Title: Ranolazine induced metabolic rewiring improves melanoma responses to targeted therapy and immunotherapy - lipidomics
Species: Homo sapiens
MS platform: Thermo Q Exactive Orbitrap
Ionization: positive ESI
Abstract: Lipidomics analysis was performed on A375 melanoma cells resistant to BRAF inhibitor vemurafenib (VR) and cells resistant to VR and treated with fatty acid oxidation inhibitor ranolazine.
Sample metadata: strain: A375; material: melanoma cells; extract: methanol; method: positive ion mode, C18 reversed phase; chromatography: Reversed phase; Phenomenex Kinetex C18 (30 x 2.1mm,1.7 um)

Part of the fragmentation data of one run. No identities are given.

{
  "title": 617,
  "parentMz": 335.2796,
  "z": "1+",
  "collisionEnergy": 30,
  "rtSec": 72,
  "ms2": [[320.273, 567], [92.101, 999], [71.956, 554]]
}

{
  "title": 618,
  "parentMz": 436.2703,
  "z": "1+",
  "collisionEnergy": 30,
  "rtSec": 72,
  "ms2": [[358.064, 352], [209.117, 999], [164.103, 325], [160.126, 286], [135.080, 404], [50.018, 245]]
}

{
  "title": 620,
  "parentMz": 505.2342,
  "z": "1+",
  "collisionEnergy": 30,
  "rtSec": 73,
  "ms2": [[272.186, 97], [200.897, 91], [115.879, 115], [60.050, 90], [59.061, 999], [50.966, 89]]
}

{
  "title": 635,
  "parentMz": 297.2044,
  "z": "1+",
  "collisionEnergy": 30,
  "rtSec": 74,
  "ms2": [[131.951, 945], [131.641, 843], [125.097, 919], [124.190, 999], [109.102, 902], [77.617, 859], [66.111, 768], [60.150, 677]]
}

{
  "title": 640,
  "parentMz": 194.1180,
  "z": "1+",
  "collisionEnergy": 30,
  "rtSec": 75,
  "ms2": [[194.118, 999], [183.857, 111], [176.107, 205], [137.147, 112], [135.044, 231], [94.895, 109]]
}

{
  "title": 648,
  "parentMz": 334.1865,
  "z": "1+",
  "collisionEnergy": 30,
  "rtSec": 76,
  "ms2": [[301.178, 999], [119.123, 901], [87.685, 887], [77.309, 867], [68.239, 975], [64.606, 752]]
}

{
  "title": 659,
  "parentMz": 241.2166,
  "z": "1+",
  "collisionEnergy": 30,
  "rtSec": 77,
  "ms2": [[206.995, 90], [158.013, 200], [140.002, 142], [116.986, 419], [98.976, 999], [67.055, 90], [60.994, 76]]
}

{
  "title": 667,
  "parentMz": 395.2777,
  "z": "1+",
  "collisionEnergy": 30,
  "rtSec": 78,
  "ms2": [[395.276, 999], [287.047, 221], [92.104, 248], [59.061, 224]]
}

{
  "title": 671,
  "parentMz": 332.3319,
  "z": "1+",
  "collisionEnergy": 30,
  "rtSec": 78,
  "ms2": [[332.331, 999], [189.861, 290], [119.086, 641], [93.889, 260], [92.102, 934], [91.055, 365]]
}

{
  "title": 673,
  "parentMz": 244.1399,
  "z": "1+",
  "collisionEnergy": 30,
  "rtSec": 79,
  "ms2": [[179.077, 292], [161.066, 755], [157.120, 150], [145.931, 152], [142.036, 299], [137.029, 235], [119.019, 999], [101.009, 314], [92.103, 164]]
}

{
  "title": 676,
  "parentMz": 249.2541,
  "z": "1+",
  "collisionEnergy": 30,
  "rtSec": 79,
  "ms2": [[236.951, 35], [230.039, 33], [132.139, 999], [118.123, 379]]
}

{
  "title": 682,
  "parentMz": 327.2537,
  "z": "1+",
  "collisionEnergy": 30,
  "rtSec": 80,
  "ms2": [[152.167, 311], [129.055, 413], [124.117, 295], [98.985, 731], [92.107, 391], [92.101, 999], [65.994, 298]]
}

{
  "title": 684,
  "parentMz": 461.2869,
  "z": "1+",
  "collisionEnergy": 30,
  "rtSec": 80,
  "ms2": [[130.093, 273], [114.126, 276], [59.061, 999]]
}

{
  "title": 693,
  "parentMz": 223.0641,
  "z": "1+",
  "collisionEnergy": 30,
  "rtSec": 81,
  "ms2": [[180.166, 195], [165.128, 225], [149.023, 999], [92.104, 284]]
}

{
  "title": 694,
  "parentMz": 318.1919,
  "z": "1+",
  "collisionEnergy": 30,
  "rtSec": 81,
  "ms2": [[155.160, 999], [83.878, 880], [55.977, 809], [52.985, 739]]
}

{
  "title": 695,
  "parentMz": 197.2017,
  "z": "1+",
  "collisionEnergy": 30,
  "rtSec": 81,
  "ms2": [[197.201, 999], [190.020, 217], [137.096, 496], [118.058, 230], [95.086, 235], [53.942, 195]]
}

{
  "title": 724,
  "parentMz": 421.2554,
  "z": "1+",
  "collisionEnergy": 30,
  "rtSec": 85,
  "ms2": [[198.030, 277], [99.853, 288], [92.104, 485], [84.932, 306], [59.061, 999]]
}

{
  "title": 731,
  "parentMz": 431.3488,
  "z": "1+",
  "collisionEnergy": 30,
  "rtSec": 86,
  "ms2": [[370.266, 112], [183.596, 110], [109.255, 101], [89.214, 88], [59.495, 87], [59.061, 999], [58.057, 83], [56.468, 74], [56.404, 73]]
}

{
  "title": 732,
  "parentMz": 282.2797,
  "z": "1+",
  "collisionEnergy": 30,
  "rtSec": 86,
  "ms2": [[282.278, 999], [252.269, 249], [117.147, 119], [95.086, 160], [81.070, 147]]
}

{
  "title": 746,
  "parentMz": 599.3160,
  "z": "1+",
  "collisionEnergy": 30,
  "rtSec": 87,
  "ms2": [[245.952, 162], [170.121, 179], [103.923, 171], [96.110, 139], [92.104, 286], [59.061, 999]]
}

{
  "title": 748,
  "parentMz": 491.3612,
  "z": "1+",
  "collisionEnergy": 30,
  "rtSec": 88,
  "ms2": [[439.105, 229], [263.319, 209], [244.130, 223], [202.170, 200], [184.073, 999], [154.066, 207], [101.081, 231], [59.061, 787]]
}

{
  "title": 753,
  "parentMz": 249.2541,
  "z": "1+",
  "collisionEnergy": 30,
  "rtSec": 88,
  "ms2": [[187.158, 30], [132.139, 999], [118.123, 444], [86.097, 41]]
}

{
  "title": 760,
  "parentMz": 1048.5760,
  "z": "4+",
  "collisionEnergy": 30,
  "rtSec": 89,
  "ms2": [[3855.923, 999], [717.050, 850], [449.512, 598], [396.883, 571], [342.730, 593]]
}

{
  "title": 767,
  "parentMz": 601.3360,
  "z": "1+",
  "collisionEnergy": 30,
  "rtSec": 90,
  "ms2": [[506.898, 88], [341.305, 999], [327.925, 96], [155.011, 174], [92.106, 139], [92.101, 92], [71.086, 169]]
}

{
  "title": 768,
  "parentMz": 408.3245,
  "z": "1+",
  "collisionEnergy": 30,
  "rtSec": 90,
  "ms2": [[408.322, 999], [184.074, 383], [125.000, 555], [86.097, 614], [56.023, 122]]
}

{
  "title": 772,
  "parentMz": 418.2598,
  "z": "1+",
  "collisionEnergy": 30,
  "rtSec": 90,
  "ms2": [[324.988, 546], [209.117, 564], [191.107, 999], [88.112, 542]]
}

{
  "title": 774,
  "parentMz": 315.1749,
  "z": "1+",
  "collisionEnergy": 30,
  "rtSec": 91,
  "ms2": [[247.765, 44], [117.070, 999], [99.682, 46], [91.055, 298], [89.185, 44], [87.608, 41]]
}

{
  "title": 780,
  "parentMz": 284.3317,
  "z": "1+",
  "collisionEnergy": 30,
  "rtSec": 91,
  "ms2": [[284.331, 999], [125.118, 88], [92.103, 233], [73.881, 97]]
}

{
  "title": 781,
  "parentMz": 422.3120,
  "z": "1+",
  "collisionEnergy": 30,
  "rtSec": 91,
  "ms2": [[299.222, 946], [238.595, 717], [224.784, 846], [141.623, 841], [132.708, 815], [95.086, 999], [75.675, 699], [73.870, 720], [64.796, 773], [57.690, 705], [53.201, 618]]
}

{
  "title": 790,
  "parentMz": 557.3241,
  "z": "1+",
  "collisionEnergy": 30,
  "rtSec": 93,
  "ms2": [[97.368, 154], [92.106, 221], [92.101, 201], [63.185, 136], [59.061, 999]]
}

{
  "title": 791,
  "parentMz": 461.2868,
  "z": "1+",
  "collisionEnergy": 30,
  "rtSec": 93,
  "ms2": [[92.103, 480], [74.106, 252], [61.007, 218], [59.061, 999]]
}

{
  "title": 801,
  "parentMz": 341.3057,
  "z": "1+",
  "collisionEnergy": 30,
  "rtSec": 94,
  "ms2": [[341.303, 539], [276.856, 376], [268.818, 404], [110.856, 363], [92.107, 679], [92.101, 999], [81.071, 457], [71.086, 402]]
}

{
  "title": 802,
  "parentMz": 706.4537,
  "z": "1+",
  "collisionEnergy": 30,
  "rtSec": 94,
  "ms2": [[424.180, 507], [395.244, 497], [92.103, 999], [70.978, 387], [51.075, 336]]
}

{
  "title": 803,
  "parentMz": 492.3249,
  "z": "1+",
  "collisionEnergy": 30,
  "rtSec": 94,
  "ms2": [[92.103, 999], [85.080, 595], [69.994, 560], [63.919, 562]]
}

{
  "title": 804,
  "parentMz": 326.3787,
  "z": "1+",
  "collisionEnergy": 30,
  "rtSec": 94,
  "ms2": [[326.378, 999], [218.745, 132], [198.740, 155], [112.231, 140], [88.994, 132], [87.358, 144], [63.190, 112]]
}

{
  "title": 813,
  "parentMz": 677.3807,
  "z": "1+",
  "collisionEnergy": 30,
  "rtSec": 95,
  "ms2": [[526.379, 204], [289.949, 209], [217.906, 188], [139.103, 216], [92.100, 281], [59.061, 999]]
}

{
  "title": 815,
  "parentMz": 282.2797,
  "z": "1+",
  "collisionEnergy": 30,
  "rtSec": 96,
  "ms2": [[282.278, 999], [185.288, 504], [168.837, 445], [111.162, 430], [109.457, 446], [71.673, 434], [57.406, 400]]
}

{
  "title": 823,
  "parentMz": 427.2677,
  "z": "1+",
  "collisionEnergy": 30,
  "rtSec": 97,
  "ms2": [[328.025, 264], [296.302, 255], [169.047, 632], [156.925, 234], [92.106, 271], [92.101, 519], [61.048, 188], [59.061, 999]]
}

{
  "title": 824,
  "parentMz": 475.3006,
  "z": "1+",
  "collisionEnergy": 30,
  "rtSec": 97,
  "ms2": [[473.458, 150], [200.070, 123], [180.016, 129], [152.889, 117], [92.102, 271], [59.061, 999]]
}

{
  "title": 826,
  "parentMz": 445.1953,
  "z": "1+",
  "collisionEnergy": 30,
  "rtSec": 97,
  "ms2": [[249.744, 119], [207.137, 110], [175.047, 122], [142.949, 944], [92.102, 289], [59.061, 999]]
}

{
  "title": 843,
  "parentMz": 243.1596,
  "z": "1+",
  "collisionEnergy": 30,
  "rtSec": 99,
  "ms2": [[243.158, 625], [211.193, 312], [133.102, 344], [123.117, 519], [108.099, 302], [81.071, 999], [77.939, 251], [67.055, 541]]
}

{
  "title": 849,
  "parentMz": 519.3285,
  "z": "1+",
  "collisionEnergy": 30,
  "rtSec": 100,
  "ms2": [[282.960, 471], [275.048, 204], [59.061, 999], [54.030, 182]]
}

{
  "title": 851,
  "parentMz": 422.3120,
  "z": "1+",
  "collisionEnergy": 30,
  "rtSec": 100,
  "ms2": [[280.838, 336], [243.160, 573], [229.144, 999], [190.042, 286], [119.115, 300], [109.102, 925], [97.102, 475], [95.086, 488], [92.104, 627], [83.086, 463], [81.071, 435], [69.071, 520], [67.055, 945], [65.077, 310], [55.055, 359]]
}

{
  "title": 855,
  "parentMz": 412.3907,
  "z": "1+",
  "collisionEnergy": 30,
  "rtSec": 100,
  "ms2": [[149.004, 97], [92.102, 118], [65.935, 98], [59.061, 999]]
}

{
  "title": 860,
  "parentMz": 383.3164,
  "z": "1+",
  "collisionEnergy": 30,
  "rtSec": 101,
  "ms2": [[282.938, 999], [126.082, 676], [121.968, 872], [112.122, 624], [95.883, 849], [81.071, 640], [78.098, 618], [58.937, 719]]
}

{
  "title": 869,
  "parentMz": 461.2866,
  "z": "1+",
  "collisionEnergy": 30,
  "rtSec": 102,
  "ms2": [[356.520, 162], [92.101, 167], [65.064, 142], [59.061, 999], [56.497, 173]]
}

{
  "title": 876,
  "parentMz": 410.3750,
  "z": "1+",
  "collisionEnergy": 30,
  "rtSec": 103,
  "ms2": [[371.855, 253], [199.783, 197], [190.176, 175], [148.976, 171], [124.913, 164], [102.120, 171], [92.101, 257], [77.946, 162], [59.061, 999]]
}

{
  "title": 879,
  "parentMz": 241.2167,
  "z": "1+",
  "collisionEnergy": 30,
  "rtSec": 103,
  "ms2": [[158.013, 180], [140.002, 110], [134.997, 88], [116.986, 341], [98.976, 999], [85.066, 75], [60.952, 80], [59.979, 71]]
}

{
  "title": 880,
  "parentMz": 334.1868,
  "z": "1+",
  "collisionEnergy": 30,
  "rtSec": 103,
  "ms2": [[294.707, 999], [130.926, 743], [92.106, 948], [73.106, 691], [60.036, 608]]
}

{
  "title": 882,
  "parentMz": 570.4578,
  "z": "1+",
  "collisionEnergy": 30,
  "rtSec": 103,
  "ms2": [[544.270, 699], [484.563, 774], [417.193, 702], [366.844, 856], [89.061, 773], [62.946, 559], [60.018, 541], [59.061, 999]]
}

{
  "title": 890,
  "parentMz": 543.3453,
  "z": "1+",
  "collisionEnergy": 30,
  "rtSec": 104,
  "ms2": [[517.439, 74], [472.995, 85], [303.815, 75], [217.755, 67], [141.846, 72], [104.079, 71], [92.105, 87], [59.061, 999]]
}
